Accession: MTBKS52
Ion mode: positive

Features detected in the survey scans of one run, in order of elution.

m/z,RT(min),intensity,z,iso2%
646.599,16.55,2.7e1,-,-
591.560,16.55,2.7e1,-,-
749.528,16.55,2.5e1,-,-
541.535,16.55,2.1e1,-,-
660.618,16.55,2.1e1,-,-
584.470,16.55,1.7e1,-,-
1199.758,16.55,1.6e1,-,-
726.667,16.55,1.1e1,-,-
596.597,16.56,3.9e1,-,-
146.983,16.56,3.8e1,-,-
250.182,16.56,1.5e1,-,-
105.960,16.56,8.1e0,-,-
636.639,16.57,3.7e1,-,-
664.660,16.57,3.2e1,-,-
678.678,16.57,2.4e1,-,-
533.468,16.57,1.6e1,-,-
618.591,16.57,4.8e1,-,-
324.323,16.57,3.8e1,-,-
445.308,16.57,2.9e1,-,-
621.611,16.57,2.1e1,-,-
355.272,16.57,1.3e1,-,-
538.523,16.58,4.4e1,1,-
540.534,16.58,3.8e1,-,-
616.573,16.58,3.6e1,-,-
102.125,16.58,3.0e1,-,-
548.505,16.58,2.9e1,-,-
103.955,16.58,2.8e1,-,-
498.508,16.58,1.8e1,-,-
679.443,16.58,1.1e1,-,-
576.536,16.59,4.4e1,-,-
141.954,16.59,2.9e1,-,-
506.471,16.59,1.9e1,-,-
763.498,16.59,1.5e1,-,-
742.567,16.59,1.1e1,-,-
608.599,16.60,4.8e1,-,-
691.504,16.60,2.2e1,-,-
619.432,16.60,1.5e1,-,-
644.611,16.61,2.6e1,-,-
129.991,16.61,1.7e1,-,-
662.650,16.62,3.2e1,-,-
540.543,16.62,2.8e1,-,-
698.638,16.62,1.5e1,-,-
170.095,16.62,1.0e1,-,-
609.398,16.62,9.0e0,-,-
568.569,16.62,4.2e1,-,-
648.642,16.62,4.1e1,-,-
658.612,16.62,3.5e1,-,-
688.669,16.62,2.2e1,-,-
719.531,16.62,1.1e1,-,-
655.596,16.62,8.2e0,-,-
606.588,16.63,5.1e1,-,-
632.611,16.63,4.2e1,-,-
576.553,16.63,3.5e1,-,-
508.474,16.63,2.0e1,-,-
594.596,16.64,4.6e1,-,-
538.524,16.64,3.7e1,-,-
646.630,16.64,3.4e1,-,-
560.517,16.64,2.7e1,-,-
112.086,16.64,2.3e1,-,-
635.626,16.64,2.2e1,-,-
652.681,16.64,2.2e1,-,-
182.983,16.64,2.0e1,-,-
341.257,16.64,1.9e1,-,-
366.315,16.64,1.2e1,-,-
622.620,16.65,4.8e1,-,-
548.520,16.65,3.0e1,-,-
273.166,16.65,2.7e1,-,-
250.179,16.65,1.7e1,-,-
577.545,16.65,1.6e1,-,-
795.537,16.65,1.6e1,-,-
564.539,16.66,4.1e1,-,-
672.641,16.66,2.2e1,-,-
184.979,16.66,1.7e1,-,-
668.601,16.66,1.6e1,-,-
497.473,16.66,1.1e1,-,-
492.470,16.66,7.4e0,-,-
406.326,16.67,4.1e1,-,-
102.128,16.67,3.5e1,-,-
672.629,16.67,2.1e1,-,-
764.553,16.67,1.5e1,-,-
171.147,16.67,1.3e1,-,-
639.650,16.67,1.2e1,-,-
485.382,16.68,3.3e1,-,-
529.404,16.68,2.6e1,-,-
588.536,16.68,2.5e1,-,-
551.525,16.68,2.1e1,-,-
647.625,16.68,1.9e1,-,-
105.961,16.68,1.1e1,-,-
524.509,16.68,3.6e1,-,-
313.238,16.68,3.3e1,-,-
563.518,16.68,2.0e1,-,-
663.451,16.68,2.0e1,-,-
567.568,16.68,2.0e1,-,-
589.533,16.68,1.7e1,-,-
556.442,16.68,1.3e1,-,-
102.073,16.68,1.0e1,-,-
590.558,16.69,4.1e1,-,-
634.626,16.69,4.0e1,-,-
443.337,16.69,3.6e1,-,-
610.625,16.69,3.3e1,-,-
616.567,16.69,2.8e1,-,-
410.344,16.69,1.6e1,-,-
436.345,16.70,4.2e1,-,-
422.327,16.70,2.8e1,-,-
718.720,16.70,1.4e1,-,-
129.985,16.70,1.2e1,-,-
146.980,16.71,3.1e1,-,-
445.315,16.71,3.0e1,-,-
136.020,16.71,1.1e1,-,-
633.602,16.72,1.6e1,-,-
102.097,16.72,1.6e1,-,-
124.089,16.72,9.8e0,-,-
399.303,16.73,2.9e1,-,-
678.664,16.73,2.7e1,-,-
625.637,16.73,1.4e1,-,-
522.499,16.73,3.3e1,-,-
616.580,16.73,3.0e1,-,-
493.438,16.73,1.3e1,-,-
149.934,16.73,9.1e0,-,-
510.491,16.74,2.2e1,-,-
578.562,16.75,4.8e1,-,-
625.200,16.75,4.1e1,-,-
534.495,16.75,2.7e1,-,-
537.507,16.75,2.4e1,-,-
613.174,16.75,1.8e1,-,-
621.402,16.75,1.6e1,-,-
129.991,16.75,1.6e1,-,-
545.477,16.75,1.2e1,-,-
265.958,16.75,1.0e1,-,-
338.340,16.76,5.1e1,1,-
357.260,16.76,4.7e1,-,-
636.631,16.76,3.3e1,-,-
664.654,16.76,2.8e1,-,-
629.568,16.76,2.3e1,-,-
549.503,16.76,2.3e1,-,-
581.579,16.76,2.2e1,-,-
141.956,16.76,1.9e1,-,-
597.621,16.76,1.9e1,-,-
518.459,16.76,1.6e1,-,-
479.332,16.76,1.0e1,-,-
562.528,16.77,3.6e1,-,-
567.565,16.77,2.4e1,-,-
443.336,16.77,2.2e1,-,-
102.090,16.77,2.1e1,-,-
583.581,16.77,2.0e1,-,-
702.666,16.77,1.9e1,-,-
519.450,16.77,1.9e1,-,-
721.564,16.77,1.7e1,-,-
539.532,16.77,1.4e1,-,-
696.664,16.77,1.3e1,-,-
627.187,16.77,1.2e1,-,-
612.171,16.78,3.9e1,-,-
662.638,16.78,3.1e1,-,-
111.017,16.78,3.1e1,-,-
675.658,16.78,1.6e1,-,-
618.587,16.79,4.9e1,-,-
632.605,16.79,4.6e1,-,-
602.559,16.79,3.5e1,-,-
524.510,16.79,3.4e1,-,-
613.184,16.79,2.3e1,-,-
521.467,16.79,2.2e1,-,-
599.471,16.79,1.1e1,-,-
625.200,16.79,4.1e1,-,-
582.590,16.79,3.2e1,-,-
540.549,16.79,2.7e1,-,-
660.646,16.79,2.5e1,-,-
341.255,16.79,2.1e1,-,-
619.416,16.79,1.9e1,-,-
576.542,16.80,3.2e1,-,-
399.317,16.80,2.9e1,-,-
557.457,16.80,1.7e1,-,-
112.014,16.80,1.2e1,-,-
124.089,16.80,1.1e1,-,-
608.608,16.81,5.2e1,-,-
313.235,16.81,3.5e1,-,-
355.287,16.81,2.1e1,-,-
217.106,16.82,3.0e1,-,-
621.608,16.82,2.1e1,-,-
619.591,16.82,2.0e1,-,-
679.688,16.82,9.1e0,-,-
385.293,16.83,2.9e1,-,-
560.499,16.83,2.6e1,-,-
129.987,16.83,1.8e1,-,-
692.700,16.83,1.7e1,-,-
646.623,16.84,4.1e1,-,-
656.596,16.84,2.2e1,-,-
273.163,16.84,1.7e1,-,-
586.547,16.84,1.6e1,-,-
676.658,16.84,3.0e1,-,-
580.582,16.85,5.1e1,-,-
590.552,16.85,3.7e1,-,-
581.571,16.85,3.7e1,-,-
510.494,16.85,2.8e1,-,-
522.499,16.85,2.8e1,-,-
803.562,16.85,1.8e1,-,-
170.094,16.85,1.6e1,-,-
617.574,16.85,1.3e1,-,-
105.959,16.85,8.1e0,-,-
538.525,16.86,4.7e1,-,-
574.517,16.86,3.8e1,-,-
